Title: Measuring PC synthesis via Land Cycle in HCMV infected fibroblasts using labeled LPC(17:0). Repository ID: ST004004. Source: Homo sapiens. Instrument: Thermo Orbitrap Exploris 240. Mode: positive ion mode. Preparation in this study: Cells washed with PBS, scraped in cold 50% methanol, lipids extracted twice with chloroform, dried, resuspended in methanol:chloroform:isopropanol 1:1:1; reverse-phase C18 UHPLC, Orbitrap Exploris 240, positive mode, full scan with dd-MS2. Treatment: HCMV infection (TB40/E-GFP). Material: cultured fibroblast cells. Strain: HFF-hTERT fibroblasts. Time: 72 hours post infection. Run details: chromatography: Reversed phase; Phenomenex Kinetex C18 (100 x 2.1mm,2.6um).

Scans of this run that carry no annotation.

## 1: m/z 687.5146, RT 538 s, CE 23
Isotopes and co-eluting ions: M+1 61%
mz_array <- c(619.527, 687.513, 431.086, 432.088, 430.089, 264.269, 357.068, 361.027, 90.977, 356.071)
intensity_array <- c(1.000, 0.265, 0.148, 0.140, 0.082, 0.044, 0.043, 0.042, 0.042, 0.041)

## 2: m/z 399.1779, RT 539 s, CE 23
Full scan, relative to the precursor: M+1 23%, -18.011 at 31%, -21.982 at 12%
mz_array <- c(399.178, 134.117, 381.355, 380.352, 116.107, 127.112, 148.981, 211.071, 113.012, 334.135)
intensity_array <- c(1.000, 0.021, 0.016, 0.014, 0.012, 0.010, 0.006, 0.006, 0.006, 0.006)

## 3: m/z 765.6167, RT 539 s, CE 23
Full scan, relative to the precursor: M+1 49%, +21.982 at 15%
mz_array <- c(184.073, 765.618, 102.128, 664.453, 185.077, 103.131)
intensity_array <- c(1.000, 0.236, 0.056, 0.012, 0.011, 0.011)

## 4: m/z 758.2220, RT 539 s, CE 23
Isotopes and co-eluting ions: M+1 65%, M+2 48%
mz_array <- c(184.073, 299.062, 429.089, 503.107, 359.029, 355.070, 281.051, 415.037, 221.085, 239.095)
intensity_array <- c(1.000, 0.627, 0.399, 0.363, 0.297, 0.250, 0.238, 0.237, 0.127, 0.124)

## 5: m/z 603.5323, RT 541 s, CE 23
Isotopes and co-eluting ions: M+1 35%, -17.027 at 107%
mz_array <- c(603.532)
intensity_array <- c(1.000)

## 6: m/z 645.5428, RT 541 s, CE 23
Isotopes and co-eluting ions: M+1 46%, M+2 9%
mz_array <- c(645.542, 610.581)
intensity_array <- c(1.000, 0.005)

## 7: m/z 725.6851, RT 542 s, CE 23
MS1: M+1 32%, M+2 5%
mz_array <- c(102.128, 184.073, 327.228, 355.929, 586.065, 237.261, 527.320, 93.991, 619.034)
intensity_array <- c(1.000, 0.352, 0.222, 0.209, 0.209, 0.184, 0.183, 0.176, 0.176)

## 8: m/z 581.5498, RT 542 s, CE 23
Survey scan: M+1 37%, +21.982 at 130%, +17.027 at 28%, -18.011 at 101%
mz_array <- c(581.541, 325.275, 563.538, 71.086, 390.880, 81.070, 87.046, 434.079, 197.185, 387.231)
intensity_array <- c(1.000, 0.042, 0.042, 0.039, 0.027, 0.025, 0.024, 0.023, 0.023, 0.023)

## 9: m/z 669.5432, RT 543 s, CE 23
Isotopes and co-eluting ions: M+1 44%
mz_array <- c(669.542, 651.647, 650.643, 633.636, 481.427, 282.279, 300.290, 453.394, 107.936, 425.362)
intensity_array <- c(1.000, 0.160, 0.030, 0.017, 0.015, 0.015, 0.011, 0.008, 0.007, 0.007)

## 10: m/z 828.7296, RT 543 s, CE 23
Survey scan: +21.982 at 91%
mz_array <- c(184.073, 648.665, 666.675, 687.629, 643.565, 298.311, 185.076, 316.321, 102.128, 630.652)
intensity_array <- c(1.000, 0.343, 0.206, 0.036, 0.031, 0.026, 0.022, 0.020, 0.020, 0.014)

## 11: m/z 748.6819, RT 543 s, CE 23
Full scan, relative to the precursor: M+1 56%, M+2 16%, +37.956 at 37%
mz_array <- c(184.073, 102.128, 563.504, 185.077, 259.882, 148.998, 413.048, 96.127)
intensity_array <- c(1.000, 0.082, 0.074, 0.053, 0.028, 0.025, 0.025, 0.023)

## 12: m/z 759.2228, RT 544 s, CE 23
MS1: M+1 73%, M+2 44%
mz_array <- c(184.073, 299.061, 504.107, 430.090, 300.062, 281.051, 429.089, 416.037, 356.070, 503.106)
intensity_array <- c(1.000, 0.246, 0.158, 0.149, 0.135, 0.123, 0.103, 0.089, 0.089, 0.087)

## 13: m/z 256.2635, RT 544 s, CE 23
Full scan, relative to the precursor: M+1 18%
mz_array <- c(256.263)
intensity_array <- c(1.000)

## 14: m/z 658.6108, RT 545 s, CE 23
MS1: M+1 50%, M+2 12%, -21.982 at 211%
mz_array <- c(658.610, 263.255)
intensity_array <- c(1.000, 0.005)

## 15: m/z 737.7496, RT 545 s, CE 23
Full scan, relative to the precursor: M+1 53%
mz_array <- c(184.073, 596.563, 185.077, 704.958, 136.885, 617.022, 226.799, 410.804, 200.920)
intensity_array <- c(1.000, 0.137, 0.132, 0.118, 0.112, 0.108, 0.108, 0.105, 0.105)

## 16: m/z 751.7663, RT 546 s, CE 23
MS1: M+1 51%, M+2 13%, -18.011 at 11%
mz_array <- c(184.073, 88.112, 247.803, 479.210)
intensity_array <- c(1.000, 0.082, 0.029, 0.029)

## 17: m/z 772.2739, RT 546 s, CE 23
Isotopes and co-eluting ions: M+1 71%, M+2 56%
mz_array <- c(184.073, 295.103, 239.095, 221.084, 369.122, 225.043, 299.062, 149.045, 281.051, 355.071)
intensity_array <- c(1.000, 0.395, 0.374, 0.321, 0.260, 0.149, 0.099, 0.071, 0.058, 0.058)

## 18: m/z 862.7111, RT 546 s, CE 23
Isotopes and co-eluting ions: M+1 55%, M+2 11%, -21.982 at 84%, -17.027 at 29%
mz_array <- c(862.710, 184.074, 669.982, 105.125, 545.096, 250.316)
intensity_array <- c(1.000, 0.048, 0.006, 0.005, 0.005, 0.005)

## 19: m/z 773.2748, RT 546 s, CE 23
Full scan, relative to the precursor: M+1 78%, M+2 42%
mz_array <- c(184.073, 239.095, 221.084, 295.103, 370.123, 369.123, 296.104, 299.062, 240.096, 225.043)
intensity_array <- c(1.000, 0.143, 0.142, 0.127, 0.084, 0.071, 0.064, 0.055, 0.047, 0.039)

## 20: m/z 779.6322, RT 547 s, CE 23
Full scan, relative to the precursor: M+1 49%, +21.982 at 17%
mz_array <- c(184.073, 779.632, 102.128, 594.548)
intensity_array <- c(1.000, 0.262, 0.013, 0.012)

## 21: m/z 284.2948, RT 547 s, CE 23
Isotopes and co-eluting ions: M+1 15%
mz_array <- c(284.295)
intensity_array <- c(1.000)

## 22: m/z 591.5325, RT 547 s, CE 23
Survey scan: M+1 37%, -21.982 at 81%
mz_array <- c(591.532, 591.461)
intensity_array <- c(1.000, 0.221)

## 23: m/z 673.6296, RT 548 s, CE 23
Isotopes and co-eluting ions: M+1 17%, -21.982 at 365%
mz_array <- c(673.634, 341.307, 133.086, 469.779, 225.281, 281.888, 97.937, 302.090, 389.716)
intensity_array <- c(1.000, 0.028, 0.019, 0.016, 0.016, 0.016, 0.016, 0.016, 0.015)

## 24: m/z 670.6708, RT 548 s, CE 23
mz_array <- c(509.456, 481.424, 369.300, 102.128, 397.330, 453.395, 425.363, 537.488, 509.501, 487.537)
intensity_array <- c(1.000, 0.493, 0.367, 0.292, 0.234, 0.211, 0.184, 0.096, 0.082, 0.046)

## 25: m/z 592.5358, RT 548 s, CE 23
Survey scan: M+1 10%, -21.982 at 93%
mz_array <- c(592.535, 592.465, 591.532)
intensity_array <- c(1.000, 0.116, 0.024)

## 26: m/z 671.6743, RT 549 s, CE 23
mz_array <- c(510.459, 482.427, 102.128, 301.210, 369.301, 576.176, 125.079, 410.918, 482.809, 94.120)
intensity_array <- c(1.000, 0.728, 0.376, 0.345, 0.311, 0.242, 0.241, 0.223, 0.216, 0.214)

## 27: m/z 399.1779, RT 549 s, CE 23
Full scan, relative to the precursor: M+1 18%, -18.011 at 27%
mz_array <- c(399.178, 134.118, 116.107, 381.353, 380.352, 98.097, 57.070, 239.954, 259.034)
intensity_array <- c(1.000, 0.019, 0.016, 0.011, 0.009, 0.007, 0.007, 0.006, 0.005)

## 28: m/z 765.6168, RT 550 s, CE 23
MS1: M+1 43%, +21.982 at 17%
mz_array <- c(184.073, 765.618, 102.128, 608.392, 103.131, 664.456, 746.946)
intensity_array <- c(1.000, 0.249, 0.081, 0.014, 0.013, 0.011, 0.011)

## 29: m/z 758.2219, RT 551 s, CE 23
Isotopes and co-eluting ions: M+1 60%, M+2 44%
mz_array <- c(184.073, 299.062, 503.107, 429.088, 415.037, 355.070, 359.028, 281.051, 239.095, 221.085)
intensity_array <- c(1.000, 0.699, 0.485, 0.468, 0.351, 0.311, 0.291, 0.273, 0.126, 0.120)

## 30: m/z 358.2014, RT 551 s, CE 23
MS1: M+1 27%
mz_array <- c(358.200, 271.827)
intensity_array <- c(1.000, 0.645)

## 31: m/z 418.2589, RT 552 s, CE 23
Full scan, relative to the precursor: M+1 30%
mz_array <- c(294.726, 418.260, 68.046, 73.014, 371.199, 358.369)
intensity_array <- c(1.000, 0.991, 0.967, 0.879, 0.873, 0.830)

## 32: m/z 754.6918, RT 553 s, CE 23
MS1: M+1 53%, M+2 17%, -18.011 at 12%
mz_array <- c(102.128, 184.073, 377.305, 124.951, 434.426, 153.910, 594.682, 142.922, 495.570, 413.123)
intensity_array <- c(1.000, 0.476, 0.216, 0.117, 0.107, 0.103, 0.101, 0.099, 0.098, 0.090)

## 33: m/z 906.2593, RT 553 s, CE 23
mz_array <- c(429.089, 355.070, 359.029, 299.062, 239.095, 221.084, 415.036, 295.103, 281.052, 225.043)
intensity_array <- c(1.000, 0.998, 0.315, 0.306, 0.242, 0.206, 0.127, 0.118, 0.115, 0.111)

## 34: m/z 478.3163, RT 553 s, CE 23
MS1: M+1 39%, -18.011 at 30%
mz_array <- c(303.085, 259.251, 119.986, 119.095, 182.080, 51.027)
intensity_array <- c(1.000, 0.958, 0.941, 0.919, 0.910, 0.874)

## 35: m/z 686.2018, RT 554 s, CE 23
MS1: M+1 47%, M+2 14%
mz_array <- c(431.086, 430.089, 357.068, 429.088, 359.029, 361.026, 355.071, 686.204, 356.071, 239.095)
intensity_array <- c(1.000, 0.483, 0.468, 0.441, 0.284, 0.272, 0.244, 0.193, 0.186, 0.121)

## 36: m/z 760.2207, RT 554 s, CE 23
mz_array <- c(184.073, 299.061, 301.059, 505.108, 431.087, 300.062, 185.077, 429.087, 281.051, 417.035)
intensity_array <- c(1.000, 0.055, 0.029, 0.028, 0.026, 0.024, 0.020, 0.019, 0.019, 0.018)

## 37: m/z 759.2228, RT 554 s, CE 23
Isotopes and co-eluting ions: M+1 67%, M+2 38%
mz_array <- c(184.073, 299.061, 430.090, 300.061, 504.107, 355.071, 359.029, 429.089, 416.037, 415.037)
intensity_array <- c(1.000, 0.372, 0.236, 0.205, 0.205, 0.180, 0.157, 0.151, 0.146, 0.122)

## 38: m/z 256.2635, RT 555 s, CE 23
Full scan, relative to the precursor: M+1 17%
mz_array <- c(256.263)
intensity_array <- c(1.000)

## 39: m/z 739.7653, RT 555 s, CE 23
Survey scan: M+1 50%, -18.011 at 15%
mz_array <- c(184.073, 104.996, 219.001, 714.792, 377.087, 110.855, 289.071)
intensity_array <- c(1.000, 0.211, 0.210, 0.204, 0.193, 0.193, 0.190)

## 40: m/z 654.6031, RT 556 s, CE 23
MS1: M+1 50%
mz_array <- c(619.565, 599.161, 560.068, 429.361, 249.816, 75.989, 104.860, 262.036)
intensity_array <- c(1.000, 0.558, 0.543, 0.498, 0.484, 0.472, 0.453, 0.441)

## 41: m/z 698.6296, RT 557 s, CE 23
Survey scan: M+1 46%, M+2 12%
mz_array <- c(698.636, 102.128, 221.085, 295.104, 239.095, 369.122, 202.066, 509.454, 279.113, 299.063)
intensity_array <- c(1.000, 0.461, 0.230, 0.222, 0.196, 0.176, 0.133, 0.117, 0.074, 0.073)

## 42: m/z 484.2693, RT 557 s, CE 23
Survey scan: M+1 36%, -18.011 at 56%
mz_array <- c(484.275, 399.178, 133.086, 89.060, 333.722, 426.764, 323.687, 143.948, 247.746)
intensity_array <- c(1.000, 0.158, 0.141, 0.125, 0.095, 0.090, 0.088, 0.086, 0.079)

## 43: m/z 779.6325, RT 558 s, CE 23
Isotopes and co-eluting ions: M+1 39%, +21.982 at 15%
mz_array <- c(184.073, 779.631, 102.128, 709.867, 154.986, 278.044, 590.126)
intensity_array <- c(1.000, 0.212, 0.033, 0.011, 0.011, 0.011, 0.010)

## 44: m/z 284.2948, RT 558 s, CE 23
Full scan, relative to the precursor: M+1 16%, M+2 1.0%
mz_array <- c(284.295)
intensity_array <- c(1.000)

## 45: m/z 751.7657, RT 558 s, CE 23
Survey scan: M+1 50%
mz_array <- c(184.073, 88.112, 632.633, 102.128, 362.277, 686.822, 249.083, 185.078, 384.662)
intensity_array <- c(1.000, 0.105, 0.078, 0.044, 0.036, 0.035, 0.033, 0.032, 0.031)

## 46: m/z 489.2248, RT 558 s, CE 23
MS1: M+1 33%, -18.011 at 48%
mz_array <- c(489.225, 433.251, 418.995, 298.883, 377.188, 87.076, 86.911, 341.735, 183.103)
intensity_array <- c(1.000, 0.041, 0.024, 0.019, 0.019, 0.018, 0.017, 0.017, 0.016)

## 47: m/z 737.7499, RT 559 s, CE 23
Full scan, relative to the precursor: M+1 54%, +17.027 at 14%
mz_array <- c(184.073, 675.355, 100.880, 499.074, 669.710, 191.077, 212.097, 77.983, 287.901, 139.970)
intensity_array <- c(1.000, 0.164, 0.142, 0.138, 0.135, 0.134, 0.130, 0.121, 0.120, 0.118)

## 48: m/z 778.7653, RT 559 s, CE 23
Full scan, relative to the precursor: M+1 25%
mz_array <- c(184.073, 102.128, 103.131, 593.544, 202.066, 774.337, 156.940, 85.102, 720.609, 185.077)
intensity_array <- c(1.000, 0.437, 0.050, 0.044, 0.041, 0.027, 0.026, 0.026, 0.025, 0.025)

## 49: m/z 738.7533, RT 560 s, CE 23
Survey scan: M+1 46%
mz_array <- c(184.074, 674.555, 317.058, 239.929, 556.181)
intensity_array <- c(1.000, 0.392, 0.388, 0.367, 0.366)

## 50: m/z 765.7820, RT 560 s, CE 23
mz_array <- c(184.073, 102.128, 185.077, 664.455, 608.395)
intensity_array <- c(1.000, 0.082, 0.027, 0.019, 0.015)

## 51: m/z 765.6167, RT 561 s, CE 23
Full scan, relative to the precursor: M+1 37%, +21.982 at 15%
mz_array <- c(184.073, 765.618, 102.128, 103.131, 664.454, 185.077, 608.391)
intensity_array <- c(1.000, 0.257, 0.103, 0.016, 0.014, 0.011, 0.010)

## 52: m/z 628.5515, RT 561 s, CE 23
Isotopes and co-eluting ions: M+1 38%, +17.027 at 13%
mz_array <- c(146.893, 178.089, 330.091, 252.270, 464.801, 157.121, 117.908, 139.988, 443.065)
intensity_array <- c(1.000, 0.845, 0.844, 0.840, 0.791, 0.780, 0.777, 0.777, 0.721)

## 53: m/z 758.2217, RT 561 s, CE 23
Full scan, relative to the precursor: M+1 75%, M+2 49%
mz_array <- c(299.062, 184.073, 429.088, 503.107, 355.069, 415.036, 359.029, 281.051, 239.094, 672.627)
intensity_array <- c(1.000, 0.927, 0.573, 0.535, 0.433, 0.417, 0.368, 0.365, 0.230, 0.202)

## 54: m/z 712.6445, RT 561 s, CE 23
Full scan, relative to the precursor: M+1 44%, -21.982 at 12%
mz_array <- c(712.638, 88.112, 335.640, 155.573, 410.084, 95.585)
intensity_array <- c(1.000, 0.108, 0.069, 0.068, 0.062, 0.059)

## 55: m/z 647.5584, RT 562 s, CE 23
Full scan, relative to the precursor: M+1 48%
mz_array <- c(647.560)
intensity_array <- c(1.000)

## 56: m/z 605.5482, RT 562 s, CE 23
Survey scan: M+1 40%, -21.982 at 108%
mz_array <- c(605.547)
intensity_array <- c(1.000)

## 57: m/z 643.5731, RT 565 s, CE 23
mz_array <- c(608.569, 342.309, 341.305, 610.642, 144.849, 230.008, 512.887, 320.921, 175.088, 173.884)
intensity_array <- c(1.000, 0.434, 0.399, 0.214, 0.198, 0.195, 0.194, 0.192, 0.191, 0.179)

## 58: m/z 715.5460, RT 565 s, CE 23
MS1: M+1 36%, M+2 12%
mz_array <- c(647.558, 715.545, 363.288, 648.562, 90.977, 202.066, 329.245, 201.069, 324.304, 263.216)
intensity_array <- c(1.000, 0.248, 0.041, 0.040, 0.038, 0.021, 0.020, 0.013, 0.012, 0.012)

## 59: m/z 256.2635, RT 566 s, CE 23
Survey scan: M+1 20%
mz_array <- c(256.263)
intensity_array <- c(1.000)

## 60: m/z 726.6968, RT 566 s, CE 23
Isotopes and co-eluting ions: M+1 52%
mz_array <- c(267.269, 184.073, 102.128, 429.275, 268.272, 78.051, 302.732, 371.281)
intensity_array <- c(1.000, 0.579, 0.428, 0.352, 0.314, 0.313, 0.253, 0.250)

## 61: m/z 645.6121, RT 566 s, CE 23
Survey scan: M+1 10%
mz_array <- c(610.573, 179.030, 486.341, 83.921)
intensity_array <- c(1.000, 0.378, 0.370, 0.322)

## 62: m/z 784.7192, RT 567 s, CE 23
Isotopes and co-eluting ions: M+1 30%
mz_array <- c(102.128, 184.073, 207.998, 648.561, 716.536, 202.089, 593.887, 339.681, 470.124, 95.036)
intensity_array <- c(1.000, 0.497, 0.293, 0.139, 0.094, 0.092, 0.062, 0.057, 0.055, 0.054)

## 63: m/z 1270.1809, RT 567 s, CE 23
mz_array <- c(647.559, 436.224, 809.723, 300.675, 283.236, 469.932, 382.305)
intensity_array <- c(1.000, 0.667, 0.645, 0.615, 0.612, 0.553, 0.523)

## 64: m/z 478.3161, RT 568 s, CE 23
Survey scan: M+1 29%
mz_array <- c(132.641, 57.217, 65.717, 89.559, 275.645, 64.103, 89.669, 144.627, 93.866, 60.234)
intensity_array <- c(1.000, 0.897, 0.799, 0.796, 0.766, 0.746, 0.729, 0.725, 0.710, 0.709)

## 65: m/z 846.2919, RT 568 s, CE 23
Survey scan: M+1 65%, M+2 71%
mz_array <- c(184.073, 295.103, 239.095, 221.084, 369.122, 225.043, 299.061, 661.611, 149.045, 355.070)
intensity_array <- c(1.000, 0.877, 0.701, 0.655, 0.617, 0.271, 0.254, 0.126, 0.126, 0.113)

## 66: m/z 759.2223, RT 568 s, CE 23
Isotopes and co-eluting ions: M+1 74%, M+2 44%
mz_array <- c(184.073, 299.062, 504.107, 429.089, 300.063, 281.051, 430.090, 355.071, 356.071, 415.037)
intensity_array <- c(1.000, 0.368, 0.225, 0.183, 0.166, 0.132, 0.131, 0.117, 0.116, 0.115)

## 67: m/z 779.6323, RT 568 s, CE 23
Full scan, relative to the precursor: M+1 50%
mz_array <- c(184.073, 779.631, 102.128, 733.517, 594.552, 404.183, 185.077, 553.756, 627.012, 112.968)
intensity_array <- c(1.000, 0.280, 0.044, 0.031, 0.015, 0.015, 0.014, 0.013, 0.012, 0.012)

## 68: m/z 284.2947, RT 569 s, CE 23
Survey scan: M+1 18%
mz_array <- c(284.295)
intensity_array <- c(1.000)

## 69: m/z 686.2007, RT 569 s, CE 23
mz_array <- c(431.086, 429.088, 430.090, 355.070, 357.068, 267.268, 361.027, 356.070, 359.028, 360.029)
intensity_array <- c(1.000, 0.496, 0.483, 0.372, 0.357, 0.254, 0.253, 0.238, 0.176, 0.173)

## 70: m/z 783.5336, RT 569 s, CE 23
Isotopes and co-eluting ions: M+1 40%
mz_array <- c(102.128, 184.074, 724.492, 715.533, 647.559, 598.569, 210.925, 620.254, 713.836, 224.061)
intensity_array <- c(1.000, 0.541, 0.500, 0.427, 0.321, 0.317, 0.271, 0.258, 0.248, 0.232)

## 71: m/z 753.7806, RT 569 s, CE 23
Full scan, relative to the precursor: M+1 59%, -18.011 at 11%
mz_array <- c(184.073, 102.128, 652.660, 568.535, 434.850, 119.014, 191.988, 414.309, 316.752)
intensity_array <- c(1.000, 0.536, 0.186, 0.151, 0.135, 0.122, 0.119, 0.119, 0.119)

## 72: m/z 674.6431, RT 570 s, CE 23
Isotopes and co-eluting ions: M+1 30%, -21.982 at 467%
mz_array <- c(674.641, 89.060)
intensity_array <- c(1.000, 0.005)

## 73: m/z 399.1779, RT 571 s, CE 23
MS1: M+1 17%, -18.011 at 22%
mz_array <- c(399.178, 134.117, 116.107, 380.353, 186.828, 99.069, 174.194)
intensity_array <- c(1.000, 0.018, 0.016, 0.009, 0.005, 0.005, 0.005)

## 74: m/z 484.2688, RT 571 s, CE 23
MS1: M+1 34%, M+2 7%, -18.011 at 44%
mz_array <- c(484.275, 467.359, 133.086, 253.770, 340.064, 161.856, 309.255, 78.105)
intensity_array <- c(1.000, 0.170, 0.152, 0.089, 0.082, 0.077, 0.074, 0.072)

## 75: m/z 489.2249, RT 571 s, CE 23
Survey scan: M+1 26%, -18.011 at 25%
mz_array <- c(489.225, 377.190, 433.250, 260.101, 296.267, 316.932, 189.141, 173.110, 428.204, 80.994)
intensity_array <- c(1.000, 0.025, 0.024, 0.020, 0.020, 0.019, 0.019, 0.019, 0.017, 0.017)

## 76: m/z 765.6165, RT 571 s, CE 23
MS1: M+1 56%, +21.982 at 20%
mz_array <- c(184.073, 765.619, 102.128, 103.131, 185.076, 92.992)
intensity_array <- c(1.000, 0.295, 0.111, 0.013, 0.011, 0.011)

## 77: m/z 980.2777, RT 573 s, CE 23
mz_array <- c(355.070, 429.089, 299.061, 359.028, 221.084, 415.037, 503.107, 281.051, 239.095, 295.103)
intensity_array <- c(1.000, 0.974, 0.863, 0.399, 0.398, 0.370, 0.340, 0.336, 0.322, 0.177)

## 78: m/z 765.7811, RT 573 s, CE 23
mz_array <- c(184.073, 102.128, 185.076, 664.454, 608.391, 715.587, 646.646, 176.162)
intensity_array <- c(1.000, 0.088, 0.025, 0.021, 0.013, 0.012, 0.012, 0.011)

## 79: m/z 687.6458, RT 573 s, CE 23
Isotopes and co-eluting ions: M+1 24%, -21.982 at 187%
mz_array <- c(687.645, 432.087, 431.086, 430.088, 361.027, 356.069, 429.088, 357.067, 433.084, 360.029)
intensity_array <- c(1.000, 0.042, 0.032, 0.028, 0.019, 0.017, 0.015, 0.014, 0.012, 0.010)

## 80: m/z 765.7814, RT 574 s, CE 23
mz_array <- c(184.073, 185.077, 582.548, 102.128, 163.074, 579.739)
intensity_array <- c(1.000, 0.138, 0.121, 0.077, 0.023, 0.023)

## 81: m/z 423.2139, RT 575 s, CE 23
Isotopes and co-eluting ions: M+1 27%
mz_array <- c(423.214, 89.060, 117.010, 110.148, 105.993, 106.118, 170.155, 115.887)
intensity_array <- c(1.000, 0.036, 0.020, 0.019, 0.019, 0.018, 0.018, 0.017)

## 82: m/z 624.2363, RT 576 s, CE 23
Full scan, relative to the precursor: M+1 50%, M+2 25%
mz_array <- c(79.090, 369.120, 605.641, 216.248, 70.100, 323.989, 182.159, 250.205, 111.065, 494.474)
intensity_array <- c(1.000, 0.980, 0.977, 0.956, 0.898, 0.897, 0.895, 0.846, 0.837, 0.818)

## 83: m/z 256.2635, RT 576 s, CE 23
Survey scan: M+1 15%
mz_array <- c(256.263)
intensity_array <- c(1.000)

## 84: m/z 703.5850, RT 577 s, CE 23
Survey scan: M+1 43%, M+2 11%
mz_array <- c(703.584, 184.073, 386.289, 252.762, 315.288, 194.891, 392.836, 527.357, 188.809)
intensity_array <- c(1.000, 0.030, 0.006, 0.006, 0.006, 0.006, 0.006, 0.005, 0.005)

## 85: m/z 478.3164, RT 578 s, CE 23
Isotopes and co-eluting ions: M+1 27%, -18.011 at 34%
mz_array <- c(419.396, 405.329, 86.003, 290.292, 465.555, 270.073, 436.812, 105.956, 473.012)
intensity_array <- c(1.000, 0.917, 0.895, 0.877, 0.877, 0.849, 0.830, 0.813, 0.810)

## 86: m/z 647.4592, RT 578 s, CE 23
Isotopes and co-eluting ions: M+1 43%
mz_array <- c(647.459, 441.292, 264.269, 278.285)
intensity_array <- c(1.000, 0.013, 0.012, 0.009)

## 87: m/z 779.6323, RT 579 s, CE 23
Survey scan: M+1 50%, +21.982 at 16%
mz_array <- c(184.073, 779.632, 748.794, 366.267, 673.149, 102.129)
intensity_array <- c(1.000, 0.255, 0.020, 0.017, 0.017, 0.016)

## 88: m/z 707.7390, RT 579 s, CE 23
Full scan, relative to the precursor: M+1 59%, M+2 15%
mz_array <- c(184.073, 102.128, 99.055, 404.470)
intensity_array <- c(1.000, 0.814, 0.525, 0.508)

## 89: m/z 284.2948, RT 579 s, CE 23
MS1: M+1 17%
mz_array <- c(284.295)
intensity_array <- c(1.000)

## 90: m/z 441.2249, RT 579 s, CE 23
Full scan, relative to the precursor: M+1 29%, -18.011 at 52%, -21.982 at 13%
mz_array <- c(441.225, 182.871)
intensity_array <- c(1.000, 0.008)

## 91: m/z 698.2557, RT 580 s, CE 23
mz_array <- c(509.456, 537.488, 397.331, 679.676, 481.424, 425.363, 453.393, 102.128, 239.095, 295.103)
intensity_array <- c(1.000, 0.880, 0.663, 0.273, 0.214, 0.198, 0.196, 0.193, 0.097, 0.080)

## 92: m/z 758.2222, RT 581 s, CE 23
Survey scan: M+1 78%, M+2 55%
mz_array <- c(299.062, 184.073, 429.088, 503.107, 355.070, 281.051, 415.037, 359.028, 221.084, 239.095)
intensity_array <- c(1.000, 0.659, 0.629, 0.545, 0.472, 0.357, 0.356, 0.261, 0.164, 0.148)

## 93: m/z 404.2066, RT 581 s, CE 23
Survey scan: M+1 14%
mz_array <- c(52.007, 320.293, 224.931, 397.120, 72.084, 150.136)
intensity_array <- c(1.000, 0.993, 0.929, 0.899, 0.830, 0.767)

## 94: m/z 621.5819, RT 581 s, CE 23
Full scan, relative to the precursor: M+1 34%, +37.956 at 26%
mz_array <- c(621.581, 109.101, 345.964, 449.751, 551.696, 502.932, 518.662, 260.111)
intensity_array <- c(1.000, 0.037, 0.027, 0.026, 0.026, 0.025, 0.025, 0.023)

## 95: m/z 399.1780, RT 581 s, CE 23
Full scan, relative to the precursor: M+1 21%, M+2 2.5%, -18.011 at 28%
mz_array <- c(399.178, 134.117, 116.107, 380.352, 57.070, 288.931, 381.355)
intensity_array <- c(1.000, 0.015, 0.013, 0.009, 0.007, 0.006, 0.006)

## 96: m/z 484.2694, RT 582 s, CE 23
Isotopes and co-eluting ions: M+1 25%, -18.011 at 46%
mz_array <- c(484.274, 467.359, 399.178, 89.060, 382.880, 100.929, 56.999)
intensity_array <- c(1.000, 0.189, 0.185, 0.161, 0.119, 0.089, 0.085)

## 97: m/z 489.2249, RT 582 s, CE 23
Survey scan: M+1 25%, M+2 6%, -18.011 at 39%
mz_array <- c(489.225, 418.996, 400.986, 433.249, 79.976, 55.988, 454.148, 377.188, 454.197, 120.141)
intensity_array <- c(1.000, 0.032, 0.024, 0.023, 0.017, 0.016, 0.016, 0.016, 0.016, 0.016)

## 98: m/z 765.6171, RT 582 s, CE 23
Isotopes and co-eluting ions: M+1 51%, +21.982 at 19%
mz_array <- c(184.073, 765.620, 102.128, 664.457, 103.131, 108.056)
intensity_array <- c(1.000, 0.238, 0.148, 0.031, 0.018, 0.013)

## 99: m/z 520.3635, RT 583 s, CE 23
mz_array <- c(254.939, 334.389, 330.772, 327.058)
intensity_array <- c(1.000, 0.947, 0.874, 0.845)

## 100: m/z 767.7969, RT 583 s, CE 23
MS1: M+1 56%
mz_array <- c(184.073, 582.550, 102.128, 583.553, 185.077, 92.009, 618.332, 648.660, 404.837, 90.008)
intensity_array <- c(1.000, 0.773, 0.111, 0.096, 0.076, 0.074, 0.072, 0.072, 0.068, 0.066)
